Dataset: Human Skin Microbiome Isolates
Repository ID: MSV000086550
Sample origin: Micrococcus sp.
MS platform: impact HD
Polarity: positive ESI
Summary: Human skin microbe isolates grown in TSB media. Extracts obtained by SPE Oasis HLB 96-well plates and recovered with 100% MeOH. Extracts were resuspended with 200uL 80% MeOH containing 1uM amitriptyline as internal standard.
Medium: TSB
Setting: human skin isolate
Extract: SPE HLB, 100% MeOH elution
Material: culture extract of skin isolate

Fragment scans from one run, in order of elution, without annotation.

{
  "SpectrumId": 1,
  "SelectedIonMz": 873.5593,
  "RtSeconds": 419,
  "mz": [873.559, 194.983, 703.448, 299.249, 704.458, 573.221],
  "intensity": [1000, 23, 11, 10, 9, 7]
}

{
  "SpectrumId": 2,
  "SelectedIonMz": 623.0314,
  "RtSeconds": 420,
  "mz": [540.004, 623.032, 477.985, 558.015, 475.989, 393.963, 455.983, 415.967, 413.971, 331.944, 351.951, 541.007, 457.980, 289.931, 353.946, 269.923, 287.935, 290.915],
  "intensity": [1000, 892, 389, 355, 224, 207, 194, 162, 124, 112, 97, 90, 77, 72, 49, 45, 43, 42]
}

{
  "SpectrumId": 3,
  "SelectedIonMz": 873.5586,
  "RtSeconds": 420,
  "mz": [873.559, 194.985, 299.247, 703.452],
  "intensity": [1000, 25, 9, 8]
}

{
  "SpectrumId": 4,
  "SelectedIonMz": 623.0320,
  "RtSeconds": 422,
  "mz": [540.004, 623.031, 477.986, 558.015, 393.963, 475.990, 455.983, 413.972, 415.967, 331.944, 541.007, 351.952, 289.931, 457.980, 333.938, 395.959, 329.947, 291.926],
  "intensity": [1000, 922, 390, 322, 233, 211, 201, 148, 145, 113, 93, 84, 78, 60, 54, 49, 48, 47]
}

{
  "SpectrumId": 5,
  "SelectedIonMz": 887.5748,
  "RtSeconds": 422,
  "mz": [887.575, 509.452, 197.110, 725.442, 885.555, 198.952, 194.983, 571.305, 645.337],
  "intensity": [1000, 13, 12, 11, 9, 8, 6, 6, 5]
}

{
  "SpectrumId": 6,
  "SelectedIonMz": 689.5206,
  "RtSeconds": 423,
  "mz": [194.983, 369.256, 686.441, 145.025, 355.238, 127.012, 495.440, 211.189, 370.254, 109.072, 95.055, 687.449, 299.245, 108.999, 387.271, 123.090, 300.249, 97.070],
  "intensity": [1000, 904, 649, 602, 482, 368, 348, 317, 283, 268, 257, 246, 233, 220, 206, 197, 165, 156]
}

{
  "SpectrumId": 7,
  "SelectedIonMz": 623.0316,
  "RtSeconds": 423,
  "mz": [540.004, 623.032, 477.986, 558.015, 393.964, 475.990, 455.983, 415.965, 413.971, 331.944, 351.951, 541.008, 289.930, 457.979, 287.935, 353.947, 290.914, 333.940],
  "intensity": [1000, 939, 397, 320, 234, 222, 193, 137, 127, 114, 85, 85, 63, 61, 53, 52, 43, 42]
}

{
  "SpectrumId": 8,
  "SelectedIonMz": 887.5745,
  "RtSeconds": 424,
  "mz": [887.575, 197.107],
  "intensity": [1000, 5]
}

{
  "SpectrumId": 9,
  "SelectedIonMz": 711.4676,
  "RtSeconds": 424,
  "mz": [711.467, 497.267, 469.237, 535.430, 498.275, 537.485, 470.237, 538.484, 708.172, 709.169, 299.247, 341.260, 441.236, 194.982, 577.442, 536.427, 495.264, 198.957],
  "intensity": [1000, 221, 110, 61, 55, 55, 35, 34, 27, 24, 19, 16, 16, 15, 14, 14, 14, 12]
}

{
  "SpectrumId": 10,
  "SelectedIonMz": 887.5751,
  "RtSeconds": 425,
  "mz": [887.575],
  "intensity": [1000]
}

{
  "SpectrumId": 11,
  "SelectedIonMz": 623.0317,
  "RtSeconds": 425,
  "mz": [540.004, 623.031, 477.985, 558.016, 475.990, 393.963, 455.983, 415.966, 413.971, 331.943, 541.006, 351.951, 289.931, 457.978, 373.956, 353.947],
  "intensity": [1000, 937, 385, 321, 217, 203, 181, 135, 127, 106, 82, 68, 63, 54, 54, 51]
}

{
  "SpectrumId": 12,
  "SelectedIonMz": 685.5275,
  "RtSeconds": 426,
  "mz": [369.254, 299.246, 510.456, 370.259, 108.999, 300.250, 127.012, 109.071, 327.245, 137.107, 123.090, 95.054, 111.088, 225.203, 511.457, 207.193, 125.105, 151.125],
  "intensity": [1000, 940, 283, 249, 203, 187, 173, 154, 147, 146, 136, 134, 121, 110, 99, 96, 86, 84]
}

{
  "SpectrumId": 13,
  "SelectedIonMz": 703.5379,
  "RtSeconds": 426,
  "mz": [369.255, 194.983, 145.024, 387.267, 299.246, 127.012, 370.259, 225.205, 137.107, 207.192, 95.054, 108.999, 123.089, 509.453, 111.088, 109.072, 84.995, 388.269],
  "intensity": [1000, 553, 458, 385, 265, 258, 253, 240, 188, 174, 150, 150, 145, 135, 125, 124, 120, 110]
}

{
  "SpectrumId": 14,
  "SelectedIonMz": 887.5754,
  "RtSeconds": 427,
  "mz": [887.574],
  "intensity": [1000]
}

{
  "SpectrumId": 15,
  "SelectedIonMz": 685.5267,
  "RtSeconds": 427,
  "mz": [369.255, 299.246, 370.259, 300.250, 108.999, 327.243, 109.072, 95.054, 127.012, 510.454, 123.089, 137.107, 111.088, 207.191, 243.217, 81.000, 183.045, 201.056],
  "intensity": [1000, 831, 253, 220, 220, 174, 140, 135, 133, 126, 121, 117, 98, 96, 69, 67, 67, 66]
}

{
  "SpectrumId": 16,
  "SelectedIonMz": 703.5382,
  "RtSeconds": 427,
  "mz": [369.255, 145.025, 387.267, 194.983, 370.258, 225.204, 299.246, 127.012, 207.192, 137.106, 108.999, 123.089, 109.072, 95.054, 151.124, 111.088, 388.269, 84.995],
  "intensity": [1000, 422, 360, 324, 303, 254, 238, 211, 190, 182, 137, 135, 124, 122, 112, 111, 105, 101]
}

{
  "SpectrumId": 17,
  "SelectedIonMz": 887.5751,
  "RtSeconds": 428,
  "mz": [887.575],
  "intensity": [1000]
}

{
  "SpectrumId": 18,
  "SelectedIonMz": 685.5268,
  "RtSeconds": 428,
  "mz": [369.256, 299.247, 370.259, 510.457, 327.241, 108.999, 300.251, 95.054, 127.012, 183.044, 109.072, 137.107, 123.090, 151.124, 225.205, 207.192, 111.089, 125.106],
  "intensity": [1000, 924, 298, 268, 232, 222, 218, 190, 144, 141, 135, 128, 128, 119, 115, 101, 91, 82]
}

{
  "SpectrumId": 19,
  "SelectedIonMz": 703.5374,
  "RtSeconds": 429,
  "mz": [369.255, 194.983, 145.025, 387.266, 225.205, 370.258, 299.246, 127.012, 207.192, 95.054, 123.089, 108.999, 137.107, 109.072, 111.088, 509.453, 84.996, 151.124],
  "intensity": [1000, 591, 424, 342, 268, 263, 260, 206, 193, 159, 152, 151, 140, 137, 137, 134, 132, 114]
}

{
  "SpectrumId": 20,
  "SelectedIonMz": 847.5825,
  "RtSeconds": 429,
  "mz": [299.246, 369.256, 300.251, 370.260, 127.012, 327.242, 183.043, 201.057, 297.231, 108.998, 109.072, 137.107, 407.274, 387.264, 225.205, 145.024, 523.470, 207.193],
  "intensity": [1000, 686, 239, 171, 165, 123, 122, 104, 100, 94, 86, 83, 75, 73, 69, 68, 64, 61]
}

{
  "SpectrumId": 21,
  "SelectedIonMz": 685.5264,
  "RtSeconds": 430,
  "mz": [299.247, 369.256, 510.458, 370.261, 300.250, 108.999, 327.244, 123.089, 95.055, 183.044, 109.072, 137.106, 509.455, 225.206, 127.012, 243.217, 207.192, 97.070],
  "intensity": [1000, 924, 397, 253, 231, 210, 168, 161, 148, 124, 119, 118, 117, 110, 94, 80, 79, 74]
}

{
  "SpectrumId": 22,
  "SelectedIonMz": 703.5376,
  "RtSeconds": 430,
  "mz": [369.256, 194.983, 145.025, 387.266, 127.012, 299.247, 370.259, 225.204, 137.106, 207.192, 509.453, 108.999, 111.088, 95.055, 243.217, 123.090, 151.125, 84.995],
  "intensity": [1000, 913, 415, 403, 271, 265, 259, 240, 210, 186, 184, 174, 130, 120, 118, 116, 114, 108]
}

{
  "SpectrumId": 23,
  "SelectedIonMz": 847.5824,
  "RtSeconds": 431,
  "mz": [299.247, 369.256, 300.250, 370.260, 201.057, 183.044, 127.013, 327.242, 297.231, 407.272, 108.999, 225.206, 387.269, 111.087, 523.471, 109.073, 207.193, 243.217],
  "intensity": [1000, 723, 202, 182, 136, 123, 119, 116, 89, 73, 63, 62, 61, 58, 50, 47, 44, 43]
}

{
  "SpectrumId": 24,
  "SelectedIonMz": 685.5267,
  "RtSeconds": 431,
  "mz": [369.256, 299.246, 510.455, 108.999, 370.259, 300.250, 109.072, 127.012, 123.089, 327.243, 95.054, 80.999, 111.088, 207.192, 243.214, 81.037, 125.106, 85.068],
  "intensity": [1000, 896, 330, 304, 256, 250, 211, 159, 159, 158, 142, 117, 108, 87, 86, 83, 82, 82]
}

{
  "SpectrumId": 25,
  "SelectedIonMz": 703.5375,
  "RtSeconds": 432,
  "mz": [369.255, 194.983, 145.025, 387.267, 225.204, 370.259, 127.012, 299.246, 207.192, 137.107, 509.455, 108.999, 84.995, 95.054, 151.124, 111.087, 123.089, 109.071],
  "intensity": [1000, 846, 458, 329, 262, 258, 240, 219, 194, 189, 161, 154, 150, 149, 139, 138, 135, 126]
}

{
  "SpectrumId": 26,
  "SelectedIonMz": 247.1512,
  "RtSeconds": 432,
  "mz": [124.060, 148.063, 165.090, 120.053, 107.032, 125.062],
  "intensity": [1000, 226, 107, 79, 79, 66]
}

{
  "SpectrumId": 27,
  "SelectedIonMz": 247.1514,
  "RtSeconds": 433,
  "mz": [124.060, 148.063, 165.091, 120.053, 107.031, 125.059, 154.051],
  "intensity": [1000, 290, 124, 123, 85, 68, 60]
}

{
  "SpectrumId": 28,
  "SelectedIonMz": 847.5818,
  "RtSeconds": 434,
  "mz": [299.246, 369.255, 300.247, 327.247, 183.045, 370.259, 108.999, 297.229, 127.011, 137.105, 103.009, 387.264, 425.288, 97.070, 844.582, 201.055, 207.191, 109.071],
  "intensity": [1000, 502, 237, 113, 109, 105, 98, 91, 88, 69, 64, 60, 58, 57, 55, 51, 50, 46]
}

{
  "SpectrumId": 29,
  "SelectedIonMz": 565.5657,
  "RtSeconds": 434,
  "mz": [310.299, 282.267, 311.303, 299.293, 281.283, 283.269, 327.329, 309.315, 328.328, 565.561, 300.298],
  "intensity": [1000, 867, 243, 204, 201, 182, 146, 122, 71, 50, 46]
}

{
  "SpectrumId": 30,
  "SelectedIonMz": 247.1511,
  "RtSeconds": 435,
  "mz": [124.059, 148.063, 154.050, 125.061, 120.053, 107.030, 83.026, 165.094],
  "intensity": [1000, 318, 102, 99, 84, 77, 58, 55]
}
